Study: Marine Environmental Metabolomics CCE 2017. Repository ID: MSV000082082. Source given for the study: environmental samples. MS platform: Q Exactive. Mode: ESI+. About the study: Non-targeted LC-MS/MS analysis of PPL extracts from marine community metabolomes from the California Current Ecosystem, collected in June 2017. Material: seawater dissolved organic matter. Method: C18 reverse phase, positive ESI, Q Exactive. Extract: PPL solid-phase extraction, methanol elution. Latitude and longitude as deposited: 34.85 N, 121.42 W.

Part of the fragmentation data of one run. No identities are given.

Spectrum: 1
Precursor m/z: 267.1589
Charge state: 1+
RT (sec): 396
mz	rel. int.
93.0699	30
109.0649	17
109.1013	54
111.0441	100
121.1013	23
145.1013	26
161.1327	18
173.0963	48
181.1224	24
189.1276	28
191.1068	45
207.1382	34
209.1175	86
249.1485	23
END

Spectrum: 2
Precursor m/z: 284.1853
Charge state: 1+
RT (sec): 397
mz	rel. int.
93.0700	12
99.0805	9
109.1013	22
111.0442	42
121.1013	12
145.1013	9
173.0963	21
181.1224	17
189.1275	12
191.1069	25
207.1382	26
209.1175	100
249.1486	27
267.1591	47
END

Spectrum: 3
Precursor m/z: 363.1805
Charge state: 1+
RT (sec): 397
mz	rel. int.
121.1013	13
157.1017	14
161.0968	13
171.1173	13
257.1538	16
271.1688	21
281.1544	19
285.1484	13
299.1639	33
303.1590	14
317.1750	23
327.1592	27
345.1702	48
363.1791	100
END

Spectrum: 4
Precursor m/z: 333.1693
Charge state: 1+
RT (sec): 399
mz	rel. int.
107.0857	17
119.0856	16
157.1013	18
171.1169	19
241.1582	15
269.1538	31
273.1480	17
273.1838	21
287.1642	28
297.1487	16
297.1851	16
315.1588	40
315.1963	16
333.1686	100
END

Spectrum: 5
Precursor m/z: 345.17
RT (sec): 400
mz	rel. int.
119.0855	8
157.1011	8
159.1173	8
183.1169	7
213.1274	9
253.1594	10
271.1698	8
281.1542	13
281.1900	45
285.1481	8
299.1643	15
327.1591	20
327.1957	10
345.1688	100
END

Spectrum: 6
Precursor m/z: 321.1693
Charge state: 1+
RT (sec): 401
mz	rel. int.
119.0853	11
133.1017	11
159.1169	11
173.1325	12
215.1430	10
229.1582	11
243.1380	12
257.1539	22
261.1485	18
263.1251	12
275.1642	20
285.1482	21
303.1585	39
321.1686	100
END

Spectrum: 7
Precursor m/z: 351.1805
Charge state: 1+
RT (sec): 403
mz	rel. int.
107.0855	33
145.1015	31
157.1014	30
161.0963	30
245.1532	34
259.1345	29
259.1694	29
269.1538	35
287.1641	98
305.1744	43
315.1584	62
333.1698	86
333.2065	34
351.1796	100
END

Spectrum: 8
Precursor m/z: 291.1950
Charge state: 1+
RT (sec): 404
mz	rel. int.
85.0650	49
107.0856	25
119.0856	29
145.1012	29
157.1016	31
159.1169	30
171.1168	32
189.1277	30
207.1378	48
231.1374	26
245.1535	40
273.1489	45
273.1852	100
291.1955	56
END

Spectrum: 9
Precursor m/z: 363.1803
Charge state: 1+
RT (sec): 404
mz	rel. int.
119.0855	15
157.1017	13
171.1171	14
239.1423	13
257.1541	18
271.1692	20
285.1485	25
299.1637	35
301.1772	15
303.1587	25
317.1748	28
327.1588	26
345.1699	77
363.1794	100
END

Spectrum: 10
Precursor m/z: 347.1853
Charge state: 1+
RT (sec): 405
mz	rel. int.
146.0603	22
173.1326	24
187.1117	16
201.1275	34
229.1223	26
241.1587	19
269.1537	28
283.1691	30
287.1642	21
301.1795	25
311.1638	26
329.1396	16
329.1749	51
347.1846	100
END

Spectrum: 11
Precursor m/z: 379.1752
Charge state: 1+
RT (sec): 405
mz	rel. int.
145.1016	20
157.1013	19
255.1381	20
269.1536	28
273.1483	24
287.1642	25
297.1488	24
301.1435	21
315.1588	51
333.1697	29
343.1542	38
361.1642	57
361.2020	21
379.1738	100
END

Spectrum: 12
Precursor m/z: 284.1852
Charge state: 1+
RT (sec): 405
mz	rel. int.
93.0700	13
99.0805	9
109.1013	30
111.0442	49
121.1012	11
145.1014	10
173.0963	24
181.1225	17
189.1276	17
191.1068	28
207.1382	29
209.1175	100
249.1486	28
267.1590	47
END

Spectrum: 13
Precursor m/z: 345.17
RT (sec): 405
mz	rel. int.
109.0647	3
133.1010	3
157.1010	3
177.0892	5
191.0685	5
211.1125	3
239.1430	3
281.1533	5
285.1484	10
299.1635	9
317.1735	3
327.1591	25
327.1955	3
345.1686	100
END

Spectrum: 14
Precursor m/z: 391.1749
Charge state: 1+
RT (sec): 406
mz	rel. int.
119.0857	8
149.0235	100
167.0339	10
281.1531	10
299.1629	9
313.1430	8
327.1586	15
327.1956	12
345.1696	12
355.1532	10
355.1895	10
373.1630	23
373.2069	14
391.1729	64
END

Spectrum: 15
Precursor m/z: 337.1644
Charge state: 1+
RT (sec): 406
mz	rel. int.
159.1172	28
171.1172	35
185.1323	34
217.1225	38
231.1383	37
245.1539	48
255.1375	29
273.1488	62
291.1591	49
301.1432	41
301.1797	28
319.1539	90
319.1911	32
337.1634	100
END

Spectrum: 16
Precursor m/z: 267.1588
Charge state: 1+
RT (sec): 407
mz	rel. int.
109.1013	13
111.0440	7
119.0857	7
123.0805	8
151.0755	100
189.1275	34
193.0862	47
203.1432	8
207.1382	9
209.1175	9
211.0967	26
231.1385	10
249.1486	52
267.1588	64
END

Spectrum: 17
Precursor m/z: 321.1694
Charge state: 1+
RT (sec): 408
mz	rel. int.
107.0856	16
159.1169	15
173.1329	15
175.1118	15
215.1432	16
229.1582	16
243.1382	22
245.1180	16
257.1535	35
261.1483	19
275.1640	44
285.1481	25
303.1586	48
321.1692	100
END

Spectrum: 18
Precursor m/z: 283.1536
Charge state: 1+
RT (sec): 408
mz	rel. int.
107.0856	62
111.0807	37
113.0598	66
123.0806	28
125.0962	35
181.0862	100
181.1223	46
205.1226	42
207.1016	30
219.1386	34
223.1328	91
225.1125	40
247.1326	46
265.1435	88
END

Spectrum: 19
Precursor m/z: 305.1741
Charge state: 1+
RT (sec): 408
mz	rel. int.
151.0754	10
157.1014	6
161.0963	7
189.0912	16
203.1065	8
221.1180	8
227.1432	15
231.1015	16
245.1536	16
259.1689	9
263.1638	7
269.1534	11
287.1639	28
305.1742	100
END

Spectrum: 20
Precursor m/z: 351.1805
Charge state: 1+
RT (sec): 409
mz	rel. int.
107.0855	24
109.1012	23
119.0856	24
145.1014	26
159.1170	23
227.1438	24
245.1534	31
259.1689	31
269.1535	29
287.1641	50
305.1744	42
315.1587	47
333.1695	89
351.1794	100
END

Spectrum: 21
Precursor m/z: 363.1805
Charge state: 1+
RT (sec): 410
mz	rel. int.
201.1273	10
229.1231	11
243.1382	12
253.1587	14
257.1537	18
271.1689	17
281.1539	15
285.1481	14
299.1637	39
303.1580	14
317.1746	22
327.1588	29
345.1700	49
363.1793	100
END

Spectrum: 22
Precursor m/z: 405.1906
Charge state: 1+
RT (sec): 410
mz	rel. int.
107.0853	12
119.0856	12
133.1014	11
145.1014	10
157.1016	11
173.0963	10
267.1382	11
295.1691	15
323.1655	11
341.1751	23
359.1867	14
369.1695	21
387.1813	37
405.1895	100
END

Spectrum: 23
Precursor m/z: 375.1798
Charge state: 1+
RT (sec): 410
mz	rel. int.
107.0856	7
119.0855	8
135.0804	7
159.1176	7
171.1174	7
269.1517	8
283.1691	9
297.1492	7
311.1638	14
329.1744	14
339.1593	9
357.1697	22
357.2070	9
375.1787	100
END

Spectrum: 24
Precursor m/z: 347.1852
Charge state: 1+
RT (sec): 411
mz	rel. int.
157.1016	10
171.1168	11
241.0968	15
241.1579	12
269.1535	14
283.1071	18
283.1690	26
287.1639	12
301.1429	13
301.1792	25
311.1637	17
329.1374	15
329.1749	34
347.1847	100
END

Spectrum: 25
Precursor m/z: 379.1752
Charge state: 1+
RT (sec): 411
mz	rel. int.
107.0858	20
119.0855	19
157.1015	22
255.1380	23
269.1545	30
287.1637	21
297.1480	28
301.1429	21
315.1587	52
333.1690	33
343.1543	36
361.1641	64
361.2028	21
379.1733	100
END

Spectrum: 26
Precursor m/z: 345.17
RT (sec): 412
mz	rel. int.
119.0858	7
157.1018	6
171.1170	6
239.1432	6
253.1589	7
271.1691	6
281.1536	12
285.1126	6
285.1483	8
299.1641	18
309.1483	8
327.1589	18
327.1960	6
345.1688	100
END

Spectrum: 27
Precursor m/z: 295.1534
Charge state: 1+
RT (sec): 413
mz	rel. int.
97.0286	35
111.0443	35
121.1013	100
161.1328	35
173.0963	38
175.1120	36
189.1276	43
191.1068	50
207.1378	30
213.1278	34
231.1381	95
259.1331	69
277.1433	93
295.1525	77
END

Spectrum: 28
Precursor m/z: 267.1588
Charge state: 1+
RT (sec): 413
mz	rel. int.
123.0805	8
151.0755	100
165.0912	4
171.1169	4
181.0860	7
183.1017	4
189.1276	28
193.0861	54
203.1435	4
207.1381	6
211.0967	36
231.1381	7
249.1486	47
267.1589	87
END

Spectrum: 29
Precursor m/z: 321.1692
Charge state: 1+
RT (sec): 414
mz	rel. int.
119.0857	16
121.1013	14
133.1014	16
145.1017	14
171.1170	14
185.0809	17
215.1430	15
229.1591	16
257.1538	39
261.1489	23
275.1642	34
285.1483	26
303.1589	62
321.1693	100
END

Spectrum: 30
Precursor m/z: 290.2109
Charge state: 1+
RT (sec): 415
mz	rel. int.
81.0701	19
91.0543	100
95.0856	19
105.0700	22
109.1013	19
117.0700	89
129.0700	21
131.0856	92
143.0857	26
181.1013	22
237.1640	37
255.1746	17
272.2008	32
290.2113	93
END

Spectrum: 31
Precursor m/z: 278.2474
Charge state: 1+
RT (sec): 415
mz	rel. int.
81.0701	23
93.0700	10
95.0856	12
105.0700	15
107.0857	14
119.0856	12
121.1013	16
124.1121	6
139.1119	32
145.1015	6
161.1326	8
163.1484	6
260.2372	13
278.2477	100
END

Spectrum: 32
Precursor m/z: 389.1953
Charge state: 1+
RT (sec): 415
mz	rel. int.
107.0855	9
109.0648	8
119.0859	9
145.1013	9
161.0966	8
283.1685	7
297.1846	9
325.1796	15
327.1938	10
343.1914	13
353.1744	10
371.1480	9
371.1857	29
389.1949	100
END

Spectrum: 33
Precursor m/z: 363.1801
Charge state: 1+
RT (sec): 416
mz	rel. int.
107.0855	11
157.1016	12
159.1169	11
171.1172	11
257.1539	15
271.1694	20
281.1532	14
285.1486	10
299.1641	33
303.1586	11
317.1749	24
327.1592	24
345.1700	36
363.1797	100
END

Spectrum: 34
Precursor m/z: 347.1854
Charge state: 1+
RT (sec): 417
mz	rel. int.
119.0857	9
133.1015	8
157.1016	10
171.1167	9
255.1378	9
269.1541	8
283.1690	16
287.1645	9
301.1435	14
301.1797	16
311.1639	14
329.1382	14
329.1749	35
347.1847	100
END

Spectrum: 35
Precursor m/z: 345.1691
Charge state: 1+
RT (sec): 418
mz	rel. int.
105.0701	4
107.0856	4
119.0855	5
145.1016	4
157.1013	5
239.1438	4
253.1593	5
271.1691	4
281.1542	7
299.1642	9
309.1486	4
327.1591	14
327.1960	6
345.1659	100
END

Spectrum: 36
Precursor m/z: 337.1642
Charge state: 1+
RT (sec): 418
mz	rel. int.
109.1012	31
161.0961	31
227.1432	32
231.1373	38
245.1535	38
255.1373	30
259.1330	77
273.1487	71
291.1591	47
301.1431	55
305.1745	31
319.1539	100
319.1902	34
337.1629	95
END

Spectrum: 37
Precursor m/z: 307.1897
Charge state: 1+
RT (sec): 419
mz	rel. int.
109.0650	24
119.0857	9
123.0806	14
137.0599	17
151.0756	100
155.1068	11
189.1276	28
207.1383	41
231.1379	9
261.1488	10
271.1692	13
289.1438	11
289.1797	24
307.1898	37
END

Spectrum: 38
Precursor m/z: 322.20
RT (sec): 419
mz	rel. int.
107.0857	2
119.0854	2
121.0649	14
123.0804	2
124.0758	8
138.0914	4
192.1384	2
208.1331	2
220.1337	5
238.1443	3
286.1804	4
304.1599	2
304.1905	29
322.2015	100
END

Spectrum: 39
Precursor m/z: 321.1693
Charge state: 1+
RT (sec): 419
mz	rel. int.
109.0649	13
119.0856	15
173.0959	13
173.1328	15
215.1433	19
229.1592	14
243.1378	20
257.1537	30
261.1487	25
275.1642	28
285.1485	25
288.1721	15
303.1584	55
321.1692	100
END

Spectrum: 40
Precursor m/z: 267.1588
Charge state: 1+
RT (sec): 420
mz	rel. int.
95.0492	18
105.0702	17
109.1013	20
119.0856	23
133.1014	23
147.1169	20
151.0755	87
175.1118	17
189.1276	34
193.0863	89
211.0968	19
231.1381	30
249.1485	75
267.1588	100
END

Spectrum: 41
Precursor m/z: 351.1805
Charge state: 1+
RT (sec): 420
mz	rel. int.
101.0598	36
107.0856	37
119.0857	40
159.1169	34
171.1172	38
173.1325	33
241.1585	37
259.1693	39
269.1537	36
287.1642	76
305.1752	45
315.1590	71
333.1697	100
351.1797	97
END

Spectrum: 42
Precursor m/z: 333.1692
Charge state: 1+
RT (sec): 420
mz	rel. int.
107.0855	19
119.0857	19
135.0802	14
145.1012	18
157.1014	16
171.1172	26
241.1586	14
269.1534	31
287.1637	39
297.1479	23
297.1840	14
315.1585	37
315.1953	17
333.1680	100
END

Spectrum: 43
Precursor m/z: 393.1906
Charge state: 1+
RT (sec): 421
mz	rel. int.
107.0858	27
109.0650	22
119.0857	21
121.1014	25
133.1018	22
255.1384	28
283.1693	25
311.1634	36
329.1747	38
347.1863	31
357.1685	30
361.1650	26
375.1808	45
393.1884	100
END

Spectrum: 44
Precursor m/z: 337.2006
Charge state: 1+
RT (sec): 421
mz	rel. int.
93.0702	17
105.0702	16
119.0857	17
133.1014	15
145.1012	16
161.0964	17
223.1309	17
227.1433	15
245.1540	24
273.1489	22
291.1594	22
301.1433	16
319.1543	27
337.1994	100
END

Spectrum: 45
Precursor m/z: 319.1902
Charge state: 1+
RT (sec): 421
mz	rel. int.
119.0856	45
155.1068	38
157.1014	35
171.1168	35
185.1325	32
213.1279	32
227.1432	52
255.1377	54
259.1334	35
273.1488	61
273.1845	32
301.1434	73
301.1797	63
319.1905	100
END

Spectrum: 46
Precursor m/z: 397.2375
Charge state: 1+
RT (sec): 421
mz	rel. int.
119.0858	11
121.1014	9
131.0858	9
133.1012	8
135.0806	9
145.1014	12
151.0755	13
159.0809	9
161.0963	9
165.0910	9
171.1172	15
199.1119	13
217.1227	9
397.2393	100
END

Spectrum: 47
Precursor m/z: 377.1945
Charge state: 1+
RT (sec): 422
mz	rel. int.
107.0857	7
119.0855	7
121.1010	7
157.1011	7
171.1169	9
285.1475	7
313.1438	10
313.1799	14
331.1542	9
331.1908	9
341.1762	11
359.1474	11
359.1863	18
377.1949	100
END

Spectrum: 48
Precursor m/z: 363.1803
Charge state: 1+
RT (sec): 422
mz	rel. int.
107.0856	14
119.0857	16
133.1014	14
157.1013	14
257.1536	14
271.1694	25
281.1541	18
285.1491	13
299.1643	44
303.1584	14
317.1750	30
327.1598	31
345.1702	49
363.1798	100
END

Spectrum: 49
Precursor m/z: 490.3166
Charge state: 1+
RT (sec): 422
mz	rel. int.
79.0546	2
91.0542	2
93.0702	4
95.0855	2
109.0651	2
110.0966	67
133.1017	2
145.1017	2
150.1277	2
416.3176	9
447.3484	2
454.3023	2
472.3064	37
490.3177	100
END

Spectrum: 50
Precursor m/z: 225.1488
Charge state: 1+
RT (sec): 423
mz	rel. int.
95.0856	9
99.0441	7
107.0856	13
109.1013	100
119.0857	7
121.1013	20
131.0855	7
147.1169	21
149.0963	28
161.1326	7
165.1276	12
189.1275	17
207.1381	22
225.1486	34
END

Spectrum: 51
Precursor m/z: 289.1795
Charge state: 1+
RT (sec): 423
mz	rel. int.
109.0649	31
119.0855	29
145.1015	33
171.1169	29
187.1117	33
205.1228	35
213.1280	37
229.1590	64
231.1383	38
243.1376	33
243.1743	35
253.1592	29
271.1692	79
289.1795	100
END

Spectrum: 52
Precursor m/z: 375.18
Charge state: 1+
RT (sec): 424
mz	rel. int.
81.0702	9
95.0854	9
107.0856	10
119.0858	10
121.1013	9
133.1013	9
283.1691	12
297.1492	9
311.1640	14
329.1745	10
339.1593	9
357.1700	25
357.2073	12
375.1784	100
END

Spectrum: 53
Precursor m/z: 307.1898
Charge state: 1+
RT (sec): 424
mz	rel. int.
109.0649	6
113.0598	2
123.0805	12
127.0755	4
151.0755	100
189.1275	28
207.1382	42
213.1274	4
231.1382	3
233.1174	2
249.1485	5
251.1275	4
289.1790	6
307.1894	20
END

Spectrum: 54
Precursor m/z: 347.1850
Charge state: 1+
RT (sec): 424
mz	rel. int.
119.0860	4
157.1008	4
171.1169	4
213.1280	4
241.1590	4
269.1539	4
283.1691	10
287.1641	6
301.1434	6
301.1796	9
311.1636	7
329.1371	8
329.1746	15
347.1837	100
END

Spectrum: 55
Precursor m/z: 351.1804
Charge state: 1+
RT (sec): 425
mz	rel. int.
101.0598	100
109.1013	25
119.0855	23
145.1013	25
159.1171	25
241.1593	26
259.1685	24
269.1536	32
273.1486	24
287.1643	48
305.1744	37
315.1586	37
333.1698	68
351.1791	86
END

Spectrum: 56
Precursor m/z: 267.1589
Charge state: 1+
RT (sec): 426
mz	rel. int.
97.0649	15
107.0856	18
109.1013	23
121.1012	16
133.1013	16
149.0960	16
151.0755	37
189.1280	20
193.0861	69
207.1377	17
221.1535	16
231.1382	22
249.1485	74
267.1580	100
END

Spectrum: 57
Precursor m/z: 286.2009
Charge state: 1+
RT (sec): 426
mz	rel. int.
95.0856	26
99.0805	72
123.1170	27
133.1013	100
155.1068	73
165.1275	33
173.1327	27
175.1120	57
191.1432	64
193.1225	95
211.1332	59
233.1540	54
251.1642	72
269.1746	100
END

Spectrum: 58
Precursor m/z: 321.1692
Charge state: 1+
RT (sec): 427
mz	rel. int.
131.0860	12
133.1015	13
145.1011	17
173.1328	15
215.1432	13
229.1584	15
243.1383	15
257.1536	27
261.1481	21
275.1636	24
285.1480	22
288.1722	13
303.1582	48
321.1685	100
END

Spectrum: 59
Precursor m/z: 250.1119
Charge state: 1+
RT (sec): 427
mz	rel. int.
134.0463	4
165.0230	3
182.0497	100
194.0496	15
250.1121	59
END

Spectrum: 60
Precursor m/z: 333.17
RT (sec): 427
mz	rel. int.
107.0854	8
121.1012	8
145.1015	9
149.0961	8
159.1173	8
227.1433	9
241.1590	10
269.1537	13
287.1637	14
297.1481	7
297.1848	9
315.1585	20
315.1956	13
333.1676	100
END

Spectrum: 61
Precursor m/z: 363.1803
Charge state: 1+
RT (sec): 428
mz	rel. int.
119.0857	11
123.0807	11
157.1013	12
239.1438	10
257.1540	13
271.1694	20
281.1539	11
285.1484	14
299.1638	34
303.1589	11
317.1755	24
327.1593	23
345.1699	42
363.1797	100
END

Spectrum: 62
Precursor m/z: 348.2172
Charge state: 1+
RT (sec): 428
mz	rel. int.
91.0543	10
117.0700	13
120.0809	14
121.0649	20
131.0856	11
143.0857	100
145.1013	20
157.1015	13
160.1123	27
202.1227	11
235.1485	28
253.1588	45
270.1852	17
312.1955	38
END

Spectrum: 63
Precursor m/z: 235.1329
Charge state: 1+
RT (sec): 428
mz	rel. int.
105.0702	4
107.0857	5
119.0858	5
123.0806	5
133.1013	4
147.1171	8
151.0756	29
175.0759	4
175.1119	11
177.0913	53
189.1276	10
193.1225	5
217.1225	7
235.1330	100
END

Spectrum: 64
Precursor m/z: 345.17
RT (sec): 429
mz	rel. int.
109.0649	4
119.0854	4
133.1013	3
145.1021	4
185.1329	3
253.1575	5
281.1536	8
285.1106	3
285.1480	5
299.1635	10
299.1996	3
327.1583	15
327.1956	6
345.1682	100
END

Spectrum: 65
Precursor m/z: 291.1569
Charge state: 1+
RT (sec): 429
mz	rel. int.
119.0859	5
138.1279	5
145.1018	5
157.1018	5
159.1171	5
171.1172	5
177.0901	4
185.1322	5
227.1426	4
231.1381	6
245.1529	8
273.1488	9
273.1847	8
291.1571	100
END

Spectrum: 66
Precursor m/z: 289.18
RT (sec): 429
mz	rel. int.
119.0855	13
135.0806	13
171.1174	15
185.1326	14
187.1117	18
189.1275	18
205.1224	18
213.1275	21
229.1592	17
231.1011	18
231.1380	62
271.1330	14
271.1691	44
289.1790	100
END

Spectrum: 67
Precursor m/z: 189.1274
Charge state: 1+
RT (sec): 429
mz	rel. int.
105.0700	6
119.0856	11
131.0857	4
133.1011	4
143.0856	5
145.1013	18
147.0805	4
147.1170	19
156.0936	27
159.1171	14
161.0963	3
171.1170	61
174.1042	6
189.1276	100
END

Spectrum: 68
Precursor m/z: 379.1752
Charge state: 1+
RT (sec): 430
mz	rel. int.
93.0698	24
95.0855	23
107.0857	23
145.1016	29
269.1537	36
297.1486	35
315.1588	39
319.1540	43
333.1699	36
343.1538	33
343.1917	27
361.1636	66
361.2068	30
379.1736	100
END

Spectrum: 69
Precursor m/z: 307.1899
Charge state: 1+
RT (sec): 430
mz	rel. int.
109.0649	13
119.0858	11
123.0806	17
136.0755	13
151.0755	100
173.0962	11
189.1276	30
207.1381	45
243.1387	12
271.1692	14
275.1397	23
289.1435	15
289.1797	26
307.1895	55
END

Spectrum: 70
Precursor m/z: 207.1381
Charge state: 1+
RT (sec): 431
mz	rel. int.
85.0286	53
105.0699	24
107.0855	25
109.0649	24
109.1013	25
119.0856	32
121.1013	25
123.1169	35
147.1169	59
149.0963	28
151.0755	35
165.1275	38
189.1275	65
207.1381	100
END

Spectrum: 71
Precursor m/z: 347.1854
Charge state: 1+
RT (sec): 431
mz	rel. int.
107.0855	10
119.0857	10
157.1016	10
171.1173	12
241.1589	11
269.1526	10
283.1693	22
287.1635	13
301.1429	11
301.1795	20
311.1635	20
329.1372	13
329.1745	48
347.1845	100
END

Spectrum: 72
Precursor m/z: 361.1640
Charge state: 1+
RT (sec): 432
mz	rel. int.
81.0700	7
107.0858	6
109.0648	6
119.0858	6
171.1166	7
255.1380	8
269.1539	8
297.1478	14
297.1845	8
315.1586	17
325.1497	6
343.1539	22
343.1912	13
361.1628	100
END

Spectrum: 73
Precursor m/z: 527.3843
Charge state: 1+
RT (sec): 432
mz	rel. int.
81.0700	6
91.0543	10
95.0490	6
105.0700	9
117.0700	11
131.0858	11
143.0854	7
145.1010	6
220.1700	37
238.1804	99
256.1907	46
272.2006	7
509.3736	32
527.3840	100
END

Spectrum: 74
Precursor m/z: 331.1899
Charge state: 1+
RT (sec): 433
mz	rel. int.
107.0856	11
145.1013	10
155.1070	13
156.1105	12
183.1179	11
197.1327	10
269.1280	14
271.1691	11
285.1485	15
285.1846	19
295.1691	10
313.1431	13
313.1793	32
331.1894	100
END

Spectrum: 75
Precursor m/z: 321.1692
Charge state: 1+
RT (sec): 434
mz	rel. int.
107.0857	10
109.0650	8
119.0857	9
133.1011	8
159.1172	10
185.0812	10
229.1590	8
243.1380	10
257.1540	17
261.1483	15
275.1646	18
285.1489	18
303.1589	34
321.1687	100
END

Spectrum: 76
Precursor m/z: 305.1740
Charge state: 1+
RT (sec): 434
mz	rel. int.
109.0649	68
111.0805	6
145.1013	5
151.0755	100
153.0910	9
159.1169	5
173.0963	5
227.1435	5
245.1534	8
259.1691	7
263.1642	16
287.1274	7
287.1636	13
305.1733	32
END

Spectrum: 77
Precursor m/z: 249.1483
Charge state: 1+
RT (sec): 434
mz	rel. int.
95.0492	33
107.0856	13
109.0285	26
119.0856	14
133.1012	12
147.0805	13
161.0963	12
171.1174	15
189.0912	12
189.1276	24
203.1426	17
231.1017	12
231.1379	32
249.1478	100
END

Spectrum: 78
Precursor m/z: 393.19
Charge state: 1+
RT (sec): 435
mz	rel. int.
81.0701	47
109.1014	24
121.1014	21
133.1015	25
135.0810	24
151.0760	21
157.1019	22
301.1808	22
311.1646	30
329.1757	37
347.1871	23
357.1712	38
375.1785	56
393.1878	100
END

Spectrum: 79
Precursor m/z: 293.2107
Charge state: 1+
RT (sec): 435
mz	rel. int.
85.0650	45
95.0856	81
97.0649	48
107.0856	62
109.1013	74
113.0962	66
119.0857	69
121.1012	83
133.1013	54
135.1169	71
155.1066	60
159.1171	45
175.1484	66
275.2003	100
END

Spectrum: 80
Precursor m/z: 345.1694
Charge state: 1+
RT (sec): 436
mz	rel. int.
119.0856	5
133.1013	5
147.0805	5
157.1011	6
175.0754	22
191.0698	5
193.0859	11
281.1539	6
287.1267	8
299.1638	10
313.1170	8
327.1584	15
327.1970	7
345.1682	100
END

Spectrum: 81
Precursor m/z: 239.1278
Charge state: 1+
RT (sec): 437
mz	rel. int.
85.0286	12
93.0700	20
105.0336	53
107.0856	33
133.1014	32
135.1169	27
137.0962	12
151.1118	10
155.0527	10
161.0965	33
163.0756	45
179.1069	100
221.1173	18
239.1284	20
END

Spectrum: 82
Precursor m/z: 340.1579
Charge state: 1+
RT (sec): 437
mz	rel. int.
79.0545	55
88.0394	47
91.0543	56
93.0700	66
105.0700	58
117.0699	65
129.0699	53
131.0857	56
133.1013	48
155.0163	67
157.1015	62
159.1170	91
280.1366	70
340.1576	100
END

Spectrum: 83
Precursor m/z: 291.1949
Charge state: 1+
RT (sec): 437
mz	rel. int.
93.0699	14
95.0856	22
97.0648	12
107.0856	26
111.0805	47
119.0856	37
137.0962	11
185.1325	10
215.1434	21
233.1537	46
255.1745	19
273.1496	13
273.1847	100
291.1951	94
END

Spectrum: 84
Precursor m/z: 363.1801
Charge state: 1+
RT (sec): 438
mz	rel. int.
107.0856	18
109.1013	14
253.1584	14
257.1542	16
271.1691	21
281.1530	16
299.1638	38
303.1595	15
317.1750	32
327.1588	20
327.1959	14
345.1697	46
345.2081	26
363.1788	100
END

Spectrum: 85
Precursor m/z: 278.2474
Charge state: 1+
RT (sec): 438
mz	rel. int.
81.0701	13
84.0809	21
93.0700	18
95.0856	18
105.0700	20
107.0856	11
119.0856	14
121.1012	8
131.0855	8
133.1013	9
145.1013	8
159.1170	10
260.2372	54
278.2476	100
END

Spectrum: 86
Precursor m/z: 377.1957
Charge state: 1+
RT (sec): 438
mz	rel. int.
93.0700	12
107.0857	19
109.0649	13
119.0855	15
133.1013	12
285.1849	14
295.1699	12
313.1791	24
331.1562	17
331.1859	16
341.1754	21
359.1478	19
359.1857	35
377.1951	100
END

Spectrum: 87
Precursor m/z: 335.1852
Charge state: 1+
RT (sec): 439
mz	rel. int.
107.0858	21
133.1015	20
145.1015	23
151.0753	20
173.1330	19
243.1375	20
271.1333	20
271.1692	42
289.1434	23
289.1797	29
299.1633	25
317.1377	22
317.1750	59
335.1841	100
END

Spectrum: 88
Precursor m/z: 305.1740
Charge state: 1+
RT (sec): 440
mz	rel. int.
107.0857	10
109.0649	18
137.0599	13
151.0756	14
173.0963	31
199.1484	10
201.1274	12
227.1438	11
245.1541	19
259.1696	16
263.1636	12
269.1537	12
287.1640	35
305.1740	100
END

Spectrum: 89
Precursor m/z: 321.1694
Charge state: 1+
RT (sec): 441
mz	rel. int.
107.0857	16
109.1015	18
145.1013	16
159.1170	19
173.0965	16
173.1322	19
215.1434	19
243.1384	18
257.1538	41
261.1486	34
275.1639	30
285.1481	23
303.1584	61
321.1685	100
END

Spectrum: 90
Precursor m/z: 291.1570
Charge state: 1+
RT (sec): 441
mz	rel. int.
95.0856	15
107.0858	14
111.0805	11
119.0856	12
145.1015	11
151.0757	15
155.1068	12
171.1172	11
185.1330	13
231.1385	11
245.1542	19
273.1483	22
273.1849	22
291.1574	100
END

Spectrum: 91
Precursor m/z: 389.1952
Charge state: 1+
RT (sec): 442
mz	rel. int.
95.0493	5
95.0857	6
107.0857	6
133.1012	5
171.1171	7
173.0960	6
297.1840	6
325.1801	9
327.1948	6
343.1912	8
353.1752	9
371.1473	6
371.1852	19
389.1943	100
END
